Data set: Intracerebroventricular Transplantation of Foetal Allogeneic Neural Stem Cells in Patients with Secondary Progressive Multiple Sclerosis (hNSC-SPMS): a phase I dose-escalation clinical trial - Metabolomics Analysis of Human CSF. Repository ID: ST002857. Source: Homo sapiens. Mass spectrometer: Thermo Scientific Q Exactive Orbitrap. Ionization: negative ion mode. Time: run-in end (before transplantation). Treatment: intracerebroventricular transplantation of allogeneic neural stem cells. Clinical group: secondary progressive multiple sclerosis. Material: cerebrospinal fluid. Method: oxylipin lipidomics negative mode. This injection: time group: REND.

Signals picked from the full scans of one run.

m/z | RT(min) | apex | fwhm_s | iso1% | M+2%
239.903 | 3.56 | 3.5e4 | 11 | - | -
216.853 | 3.56 | 3.3e4 | 15 | - | -
253.955 | 3.56 | 2.6e4 | 13 | - | -
191.107 | 3.56 | 4.7e4 | 5 | - | -
199.940 | 3.56 | 4.1e4 | 17 | - | -
431.265 | 3.56 | 3.5e4 | 2 | - | -
191.946 | 3.56 | 2.4e4 | 18 | - | -
547.060 | 3.56 | 2.1e4 | 1 | - | -
459.203 | 3.57 | 2.4e5 | 2 | 29 | -
515.122 | 3.57 | 1.4e5 | 3 | 28 | -
303.989 | 3.57 | 1.1e5 | 21 | - | -
146.922 | 3.57 | 6.6e4 | 2 | - | -
118.926 | 3.57 | 5.4e4 | 4 | - | -
211.133 | 3.57 | 4.9e4 | 7 | - | -
231.932 | 3.57 | 3.5e4 | 16 | - | -
505.093 | 3.57 | 3.2e4 | 2 | - | -
261.914 | 3.57 | 2.3e4 | 3 | - | -
205.988 | 3.57 | 2.3e4 | 13 | - | -
209.118 | 3.57 | 2.2e4 | 6 | - | -
289.937 | 3.58 | 1.3e5 | 21 | - | -
162.893 | 3.58 | 1.1e5 | 174 | - | -
123.901 | 3.58 | 4.0e4 | 16 | - | -
573.109 | 3.58 | 3.2e4 | 23 | - | -
206.972 | 3.58 | 3.1e4 | 11 | - | -
309.171 | 3.58 | 2.8e4 | 3 | - | -
179.071 | 3.58 | 2.5e4 | 30 | - | -
160.998 | 3.58 | 2.5e4 | 21 | - | -
154.050 | 3.58 | 2.1e4 | 30 | - | -
351.034 | 3.58 | 1.9e5 | 4 | 21 | 43
498.093 | 3.58 | 6.6e4 | 24 | - | -
227.004 | 3.59 | 3.3e5 | 4 | - | -
292.995 | 3.59 | 3.9e4 | 3 | - | -
208.976 | 3.59 | 2.7e4 | 4 | - | -
403.946 | 3.59 | 2.7e4 | 4 | - | -
138.066 | 3.59 | 2.7e4 | 6 | - | -
221.983 | 3.59 | 2.4e4 | 13 | - | -
223.376 | 3.59 | 2.1e5 | 2 | - | -
238.677 | 3.59 | 5.2e4 | 2 | - | -
500.090 | 3.59 | 3.6e4 | 16 | - | -
405.090 | 3.59 | 3.3e4 | 3 | - | -
354.032 | 3.59 | 2.5e4 | 2 | - | -
225.377 | 3.59 | 2.3e4 | 5 | - | -
501.087 | 3.59 | 2.2e4 | 21 | - | -
315.058 | 3.60 | 1.2e5 | 4 | - | -
361.064 | 3.60 | 5.5e4 | 3 | - | -
228.003 | 3.60 | 3.0e4 | 3 | - | -
243.018 | 3.60 | 3.0e4 | 3 | - | -
239.949 | 3.60 | 2.3e4 | 12 | - | -
732.178 | 3.60 | 2.1e4 | 12 | - | -
125.034 | 3.61 | 3.8e4 | 57 | - | -
127.039 | 3.61 | 3.0e4 | 9 | - | -
316.057 | 3.61 | 2.7e4 | 5 | - | -
239.164 | 3.61 | 2.2e4 | 2 | - | -
745.139 | 3.61 | 2.1e4 | 17 | - | -
145.061 | 3.61 | 2.1e4 | 20 | - | -
221.082 | 3.62 | 2.6e5 | 5 | 13 | -
325.250 | 3.62 | 7.4e4 | 3 | - | -
601.323 | 3.62 | 7.1e4 | 3 | 37 | -
289.069 | 3.62 | 3.2e4 | 5 | - | -
533.239 | 3.62 | 3.1e4 | 2 | - | -
236.912 | 3.62 | 2.2e4 | 14 | - | -
445.296 | 3.63 | 2.2e5 | 3 | 31 | -
419.051 | 3.63 | 5.1e4 | 3 | - | -
427.032 | 3.63 | 3.9e4 | 2 | - | -
513.284 | 3.63 | 3.2e4 | 3 | - | -
204.940 | 3.63 | 2.7e4 | 23 | - | -
247.982 | 3.63 | 2.1e4 | 12 | - | -
108.044 | 3.64 | 3.3e4 | 24 | - | -
449.151 | 3.64 | 2.4e4 | 3 | - | -
216.124 | 3.64 | 3.4e4 | 56 | - | -
150.008 | 3.65 | 1.7e5 | 3 | - | -
187.097 | 3.65 | 1.2e5 | 16 | 12 | -
146.922 | 3.65 | 5.9e4 | 19 | - | -
125.096 | 3.65 | 2.1e4 | 12 | - | -
167.019 | 3.65 | 1.7e5 | 2 | - | -
209.067 | 3.65 | 1.1e5 | 3 | - | -
286.065 | 3.65 | 6.5e4 | 3 | - | -
118.926 | 3.65 | 5.5e4 | 3 | - | -
287.062 | 3.65 | 5.5e4 | 3 | - | -
150.988 | 3.65 | 4.7e4 | 2 | - | -
193.086 | 3.65 | 2.6e4 | 3 | - | -
225.113 | 3.66 | 7.0e4 | 3 | - | -
251.129 | 3.66 | 2.8e4 | 2 | - | -
195.138 | 3.67 | 3.1e5 | 2 | 14 | -
239.128 | 3.67 | 2.1e5 | 3 | 17 | -
156.894 | 3.67 | 7.0e4 | 26 | - | -
307.117 | 3.67 | 3.7e4 | 2 | - | -
583.257 | 3.67 | 2.7e4 | 2 | - | -
249.153 | 3.67 | 2.5e4 | 12 | - | -
269.131 | 3.67 | 7.9e4 | 4 | 27 | -
475.197 | 3.68 | 2.1e4 | 8 | - | -
451.023 | 3.70 | 4.8e4 | 2 | - | -
447.082 | 3.70 | 3.0e4 | 26 | - | -
448.307 | 3.70 | 3.0e4 | 1 | - | -
501.205 | 3.71 | 6.5e4 | 5 | - | -
223.375 | 3.72 | 1.5e5 | 2 | - | -
239.445 | 3.72 | 7.1e4 | 2 | - | -
315.137 | 3.72 | 9.7e4 | 3 | 17 | -
346.177 | 3.72 | 3.0e4 | 2 | - | -
115.919 | 3.73 | 2.8e5 | 34 | - | -
222.684 | 3.73 | 7.3e4 | 3 | - | -
238.678 | 3.73 | 3.5e4 | 2 | - | -
127.038 | 3.73 | 3.1e4 | 3 | - | -
165.058 | 3.73 | 2.2e4 | 5 | - | -
255.233 | 3.73 | 2.7e5 | 3 | 18 | -
558.119 | 3.73 | 2.5e5 | 3 | 35 | 7
329.234 | 3.73 | 1.9e5 | 2 | 19 | -
422.190 | 3.73 | 1.8e5 | 53 | 15 | -
283.111 | 3.73 | 1.6e5 | 2 | 22 | -
241.002 | 3.73 | 1.3e5 | 2 | - | -
301.006 | 3.73 | 1.2e5 | 2 | 28 | -
227.165 | 3.73 | 1.0e5 | 16 | 14 | -
421.084 | 3.73 | 9.4e4 | 2 | 23 | -
259.013 | 3.73 | 8.4e4 | 2 | - | -
241.181 | 3.73 | 6.7e4 | 54 | - | -
517.244 | 3.73 | 6.0e4 | 2 | - | -
458.174 | 3.73 | 6.0e4 | 2 | - | -
554.125 | 3.73 | 5.1e4 | 2 | - | -
559.088 | 3.73 | 4.9e4 | 2 | - | -
658.135 | 3.73 | 4.5e4 | 2 | - | -
118.926 | 3.73 | 4.5e4 | 15 | - | -
626.108 | 3.73 | 4.2e4 | 3 | - | -
302.023 | 3.73 | 4.2e4 | 2 | - | -
557.087 | 3.73 | 4.0e4 | 1 | - | -
556.087 | 3.73 | 3.7e4 | 1 | - | -
279.127 | 3.73 | 3.2e4 | 2 | - | -
318.037 | 3.73 | 3.0e4 | 5 | - | -
335.046 | 3.73 | 2.9e4 | 1 | - | -
706.176 | 3.73 | 2.9e4 | 2 | - | -
411.001 | 3.73 | 2.8e4 | 2 | - | -
221.118 | 3.73 | 2.7e4 | 6 | - | -
502.209 | 3.73 | 2.3e4 | 4 | - | -
207.113 | 3.73 | 2.1e4 | 44 | - | -
375.025 | 3.74 | 3.3e5 | 2 | 34 | 21
367.029 | 3.74 | 2.4e5 | 2 | 23 | 49
315.058 | 3.74 | 2.1e5 | 2 | - | -
503.229 | 3.74 | 1.8e5 | 2 | 35 | -
282.995 | 3.74 | 1.2e5 | 2 | - | -
669.438 | 3.74 | 9.3e4 | 2 | 40 | -
243.018 | 3.74 | 9.0e4 | 1 | - | -
283.264 | 3.74 | 8.8e4 | 4 | 21 | -
323.221 | 3.74 | 8.8e4 | 2 | - | -
411.158 | 3.74 | 7.5e4 | 14 | - | -
284.974 | 3.74 | 6.8e4 | 2 | - | -
573.365 | 3.74 | 6.7e4 | 2 | 30 | -
208.976 | 3.74 | 6.4e4 | 2 | - | -
405.089 | 3.74 | 5.9e4 | 2 | - | -
253.217 | 3.74 | 5.4e4 | 2 | - | -
345.228 | 3.74 | 5.2e4 | 2 | - | -
131.034 | 3.74 | 4.4e4 | 17 | - | -
241.217 | 3.74 | 4.3e4 | 3 | - | -
132.922 | 3.74 | 4.1e4 | 15 | - | -
316.057 | 3.74 | 4.1e4 | 2 | - | -
548.090 | 3.74 | 3.4e4 | 2 | - | -
562.127 | 3.74 | 3.0e4 | 1 | - | -
697.468 | 3.74 | 2.8e4 | 2 | - | -
507.030 | 3.74 | 2.8e4 | 4 | - | -
176.082 | 3.74 | 2.6e4 | 7 | - | -
553.089 | 3.74 | 2.6e4 | 2 | - | -
319.034 | 3.74 | 2.5e4 | 3 | - | -
317.055 | 3.74 | 2.5e4 | 2 | - | -
213.076 | 3.74 | 2.4e4 | 21 | - | -
271.013 | 3.74 | 2.4e4 | 3 | - | -
209.154 | 3.74 | 2.3e4 | 4 | - | -
194.049 | 3.74 | 2.2e4 | 25 | - | -
102.931 | 3.74 | 2.1e4 | 8 | - | -
236.105 | 3.74 | 2.4e5 | 2 | - | -
221.154 | 3.74 | 1.6e5 | 2 | 14 | -
351.035 | 3.74 | 1.2e5 | 4 | - | -
361.163 | 3.74 | 9.5e4 | 2 | - | -
353.031 | 3.74 | 5.7e4 | 4 | - | -
361.063 | 3.74 | 5.7e4 | 2 | - | -
309.084 | 3.74 | 5.4e4 | 4 | - | -
311.063 | 3.74 | 5.3e4 | 2 | - | -
220.146 | 3.74 | 4.4e4 | 2 | - | -
199.097 | 3.74 | 4.0e4 | 29 | - | -
413.155 | 3.74 | 3.0e4 | 4 | - | -
225.359 | 3.74 | 2.9e4 | 2 | - | -
229.001 | 3.74 | 2.7e4 | 3 | - | -
243.124 | 3.74 | 2.3e4 | 27 | - | -
112.998 | 3.74 | 2.1e4 | 20 | - | -
241.108 | 3.74 | 2.1e4 | 16 | - | -
269.176 | 3.75 | 2.4e4 | 25 | - | -
222.679 | 3.76 | 8.6e4 | 3 | - | -
238.673 | 3.76 | 4.3e4 | 3 | - | -
431.265 | 3.76 | 4.0e4 | 3 | - | -
431.229 | 3.76 | 2.7e4 | 2 | - | -
453.205 | 3.76 | 2.3e4 | 21 | - | -
127.039 | 3.76 | 2.6e4 | 3 | - | -
705.329 | 3.77 | 3.0e5 | 2 | 50 | 12
467.265 | 3.77 | 9.9e4 | 2 | - | -
156.980 | 3.77 | 4.7e4 | 57 | - | -
695.300 | 3.77 | 3.8e4 | 2 | - | -
257.176 | 3.77 | 2.5e5 | 2 | 16 | -
237.044 | 3.77 | 6.6e4 | 4 | - | -
253.075 | 3.77 | 5.6e4 | 3 | - | -
279.158 | 3.77 | 4.0e4 | 2 | - | -
331.249 | 3.77 | 2.9e4 | 3 | - | -
309.171 | 3.77 | 2.7e4 | 8 | - | -
253.144 | 3.77 | 2.2e4 | 13 | - | -
393.228 | 3.78 | 5.0e4 | 2 | - | -
445.296 | 3.78 | 4.3e4 | 2 | - | -
315.181 | 3.78 | 4.3e4 | 3 | - | -
237.116 | 3.79 | 3.1e4 | 2 | - | -
343.213 | 3.80 | 8.1e4 | 3 | 23 | -
431.219 | 3.80 | 6.2e4 | 2 | - | -
222.683 | 3.80 | 4.9e4 | 3 | - | -
341.233 | 3.80 | 2.9e4 | 5 | - | -
238.677 | 3.80 | 2.5e4 | 3 | - | -
391.286 | 3.81 | 2.1e4 | 2 | - | -
271.155 | 3.81 | 2.1e4 | 24 | - | -
327.164 | 3.81 | 2.6e4 | 2 | - | -
285.134 | 3.82 | 1.6e5 | 2 | 15 | -
211.061 | 3.82 | 3.3e4 | 2 | - | -
315.137 | 3.82 | 2.9e4 | 2 | - | -
127.039 | 3.82 | 2.1e4 | 2 | - | -
761.355 | 3.83 | 2.8e4 | 5 | - | -
249.113 | 3.83 | 2.3e4 | 10 | - | -
243.196 | 3.84 | 1.1e5 | 3 | - | -
425.054 | 3.84 | 8.4e4 | 2 | 33 | 56
365.035 | 3.84 | 4.7e4 | 2 | - | -
431.033 | 3.85 | 2.6e5 | 2 | 34 | 21
195.014 | 3.85 | 2.4e5 | 2 | - | -
168.019 | 3.85 | 2.3e5 | 2 | 9 | -
209.067 | 3.85 | 2.2e5 | 2 | - | -
150.988 | 3.85 | 1.8e5 | 2 | - | -
483.998 | 3.85 | 1.5e5 | 3 | 28 | 11
275.037 | 3.85 | 9.7e4 | 3 | - | -
137.026 | 3.85 | 7.4e4 | 3 | - | -
211.046 | 3.85 | 7.3e4 | 2 | - | -
384.950 | 3.85 | 6.7e4 | 3 | - | -
387.988 | 3.85 | 5.7e4 | 2 | - | -
391.073 | 3.85 | 5.5e4 | 2 | - | -
624.049 | 3.85 | 4.9e4 | 3 | 46 | -
323.184 | 3.85 | 4.9e4 | 3 | - | -
277.034 | 3.85 | 4.8e4 | 3 | - | -
449.044 | 3.85 | 4.6e4 | 3 | 40 | -
495.300 | 3.85 | 4.2e4 | 2 | - | -
475.198 | 3.85 | 4.2e4 | 2 | - | -
381.950 | 3.85 | 3.9e4 | 3 | - | -
289.059 | 3.85 | 3.4e4 | 2 | - | -
196.014 | 3.85 | 3.4e4 | 1 | - | -
495.264 | 3.85 | 3.4e4 | 2 | - | -
353.041 | 3.85 | 3.3e4 | 2 | - | -
383.950 | 3.85 | 2.9e4 | 3 | - | -
386.952 | 3.85 | 2.7e4 | 3 | - | -
375.035 | 3.85 | 2.4e4 | 2 | - | -
213.025 | 3.85 | 2.4e4 | 3 | - | -
242.038 | 3.85 | 2.3e4 | 9 | - | -
151.987 | 3.85 | 2.1e4 | 1 | - | -
333.138 | 3.86 | 3.2e5 | 2 | 17 | 11
224.032 | 3.86 | 1.0e5 | 1 | - | -
384.990 | 3.86 | 8.2e4 | 3 | 26 | -
329.092 | 3.86 | 5.5e4 | 2 | - | -
382.949 | 3.86 | 4.7e4 | 2 | - | -
284.562 | 3.86 | 4.6e4 | 2 | - | -
285.566 | 3.86 | 4.4e4 | 3 | - | -
378.951 | 3.86 | 3.4e4 | 3 | - | -
238.673 | 3.86 | 3.4e4 | 5 | - | -
380.949 | 3.86 | 3.0e4 | 2 | - | -
226.987 | 3.86 | 2.7e4 | 2 | - | -
152.967 | 3.86 | 2.7e4 | 3 | - | -
243.018 | 3.86 | 3.5e4 | 4 | - | -
311.223 | 3.86 | 2.9e4 | 19 | - | -
316.057 | 3.87 | 3.2e5 | 2 | - | -
317.054 | 3.87 | 2.0e5 | 2 | - | -
267.124 | 3.87 | 1.1e5 | 2 | - | -
351.035 | 3.87 | 1.1e5 | 3 | - | -
353.031 | 3.87 | 4.9e4 | 2 | - | -
201.149 | 3.87 | 4.3e4 | 22 | - | -
318.054 | 3.87 | 3.4e4 | 2 | - | -
433.012 | 3.87 | 2.9e4 | 12 | - | -
223.134 | 3.87 | 2.8e4 | 2 | - | -
405.090 | 3.87 | 2.7e4 | 3 | - | -
444.040 | 3.88 | 2.6e4 | 4 | - | -
503.049 | 3.88 | 2.6e4 | 5 | - | -
448.065 | 3.88 | 7.5e4 | 6 | - | -
273.171 | 3.88 | 5.4e4 | 3 | - | -
449.062 | 3.88 | 4.0e4 | 6 | - | -
573.365 | 3.88 | 2.2e4 | 4 | - | -
585.287 | 3.88 | 2.1e4 | 5 | - | -
387.287 | 3.89 | 1.2e5 | 2 | 26 | -
241.144 | 3.89 | 9.8e4 | 5 | - | -
197.154 | 3.89 | 3.9e4 | 4 | - | -
386.292 | 3.89 | 3.6e4 | 2 | - | -
393.105 | 3.89 | 2.9e4 | 10 | - | -
357.014 | 3.90 | 3.1e5 | 3 | 25 | 16
431.184 | 3.90 | 2.2e5 | 2 | 20 | -
211.061 | 3.90 | 8.5e4 | 2 | - | -
421.157 | 3.90 | 2.3e4 | 2 | - | -
127.038 | 3.90 | 2.1e4 | 7 | - | -
285.134 | 3.91 | 8.0e4 | 3 | - | -
311.063 | 3.91 | 6.0e4 | 2 | - | -
302.005 | 3.91 | 2.7e5 | 2 | - | -
427.033 | 3.91 | 2.1e5 | 2 | 21 | 50
303.003 | 3.91 | 1.8e5 | 2 | - | -
437.062 | 3.91 | 1.2e5 | 2 | 26 | 83
368.993 | 3.91 | 1.1e5 | 2 | - | -
228.966 | 3.91 | 8.0e4 | 2 | - | -
481.088 | 3.91 | 4.7e4 | 2 | - | -
501.052 | 3.91 | 4.2e4 | 6 | - | -
225.149 | 3.91 | 3.5e4 | 13 | - | -
304.002 | 3.91 | 3.2e4 | 3 | - | -
347.011 | 3.91 | 2.8e4 | 1 | - | -
271.013 | 3.91 | 2.6e4 | 3 | - | -
159.009 | 3.91 | 2.3e4 | 1 | - | -
150.008 | 3.92 | 1.5e5 | 5 | - | -
235.007 | 3.92 | 5.2e4 | 3 | - | -
444.996 | 3.92 | 3.1e4 | 1 | - | -
343.053 | 3.92 | 3.0e4 | 4 | - | -
487.994 | 3.92 | 3.0e4 | 1 | - | -
418.318 | 3.92 | 2.8e4 | 1 | - | -
355.035 | 3.92 | 2.2e4 | 3 | - | -
150.988 | 3.93 | 1.9e5 | 3 | - | -
375.060 | 3.93 | 1.1e5 | 3 | - | -
429.047 | 3.93 | 5.4e4 | 2 | - | -
249.149 | 3.93 | 4.4e4 | 2 | - | -
152.967 | 3.93 | 2.1e4 | 2 | - | -
435.082 | 3.93 | 1.3e5 | 2 | 29 | -
479.109 | 3.93 | 1.0e5 | 2 | 33 | -
283.155 | 3.93 | 4.6e4 | 2 | - | -
493.124 | 3.93 | 2.2e4 | 2 | - | -
241.119 | 3.93 | 2.1e4 | 30 | - | -
431.033 | 3.94 | 3.2e5 | 3 | 34 | 19
447.064 | 3.94 | 1.8e5 | 6 | - | -
282.995 | 3.94 | 1.3e5 | 3 | - | -
335.003 | 3.94 | 8.6e4 | 2 | - | -
417.072 | 3.94 | 2.8e4 | 3 | - | -
283.994 | 3.94 | 2.8e4 | 4 | - | -
527.021 | 3.94 | 2.8e5 | 2 | 42 | 31
436.970 | 3.94 | 7.1e4 | 2 | 28 | -
229.144 | 3.94 | 6.6e4 | 3 | - | -
337.000 | 3.94 | 4.1e4 | 1 | - | -
303.020 | 3.94 | 3.1e4 | 1 | - | -
573.027 | 3.94 | 2.5e4 | 1 | - | -
271.192 | 3.95 | 1.1e5 | 3 | 20 | -
266.104 | 3.95 | 8.7e4 | 2 | - | -
249.978 | 3.95 | 5.7e4 | 9 | - | -
562.998 | 3.95 | 3.4e4 | 3 | - | -
311.186 | 3.95 | 2.6e4 | 2 | - | -
595.009 | 3.95 | 2.2e4 | 2 | - | -
320.190 | 3.96 | 5.1e4 | 3 | - | -
291.016 | 3.97 | 1.9e5 | 2 | - | -
269.212 | 3.97 | 1.8e5 | 34 | - | -
233.028 | 3.97 | 1.2e5 | 2 | - | -
421.030 | 3.97 | 7.4e4 | 3 | 31 | 25
307.191 | 3.97 | 6.5e4 | 3 | - | -
358.993 | 3.97 | 4.0e4 | 5 | - | -
411.001 | 3.97 | 3.2e4 | 4 | - | -
487.994 | 3.97 | 2.0e4 | 2 | - | -
391.270 | 3.98 | 6.1e4 | 9 | 21 | -
377.021 | 3.98 | 3.4e4 | 3 | - | -
287.223 | 3.99 | 2.4e4 | 2 | - | -
285.207 | 3.99 | 2.8e5 | 2 | 15 | -
284.975 | 4.00 | 4.4e4 | 3 | - | -
251.133 | 4.00 | 2.6e4 | 2 | - | -
341.179 | 4.01 | 2.2e4 | 2 | - | -
345.068 | 4.02 | 1.3e5 | 2 | 26 | -
687.318 | 4.02 | 1.2e5 | 5 | 47 | -
501.052 | 4.02 | 5.8e4 | 2 | - | -
447.312 | 4.02 | 5.7e4 | 3 | - | -
367.014 | 4.02 | 5.6e4 | 1 | - | -
493.069 | 4.02 | 3.3e4 | 4 | - | -
335.117 | 4.02 | 2.8e4 | 4 | - | -
301.023 | 4.03 | 2.8e5 | 2 | - | -
312.506 | 4.03 | 2.2e5 | 2 | - | -
239.023 | 4.03 | 1.5e5 | 2 | - | -
458.001 | 4.03 | 8.4e4 | 4 | 43 | -
257.212 | 4.03 | 5.3e4 | 5 | - | -
343.053 | 4.03 | 5.0e4 | 2 | - | -
277.144 | 4.03 | 4.9e4 | 3 | - | -
455.985 | 4.03 | 2.7e4 | 3 | - | -
222.684 | 4.03 | 2.6e4 | 8 | - | -
127.039 | 4.03 | 2.5e4 | 7 | - | -
267.197 | 4.03 | 2.4e4 | 5 | - | -
301.041 | 4.03 | 3.0e5 | 2 | - | -
317.055 | 4.03 | 1.8e5 | 3 | - | -
558.017 | 4.03 | 1.5e5 | 3 | 37 | 18
138.026 | 4.03 | 1.2e5 | 2 | - | -
416.002 | 4.03 | 9.4e4 | 3 | 44 | -
281.015 | 4.03 | 9.2e4 | 2 | - | -
264.983 | 4.03 | 7.6e4 | 2 | - | -
403.110 | 4.03 | 5.0e4 | 2 | - | -
395.004 | 4.03 | 4.5e4 | 2 | - | -
474.963 | 4.03 | 4.0e4 | 3 | - | -
403.048 | 4.03 | 3.6e4 | 3 | - | -
456.968 | 4.03 | 3.0e4 | 3 | - | -
433.012 | 4.03 | 2.8e4 | 3 | - | -
133.068 | 4.04 | 1.8e5 | 2 | 13 | -
680.076 | 4.04 | 1.7e5 | 2 | 62 | 47
312.499 | 4.04 | 1.6e5 | 3 | - | -
381.054 | 4.04 | 1.5e5 | 3 | 42 | 33
413.003 | 4.04 | 1.1e5 | 3 | 30 | 37
297.581 | 4.04 | 1.1e5 | 3 | - | -
159.008 | 4.04 | 9.7e4 | 3 | - | -
296.512 | 4.04 | 9.5e4 | 3 | - | -
455.969 | 4.04 | 4.2e4 | 2 | - | -
151.078 | 4.04 | 4.0e4 | 2 | - | -
165.066 | 4.04 | 4.0e4 | 4 | - | -
341.074 | 4.04 | 3.3e4 | 2 | - | -
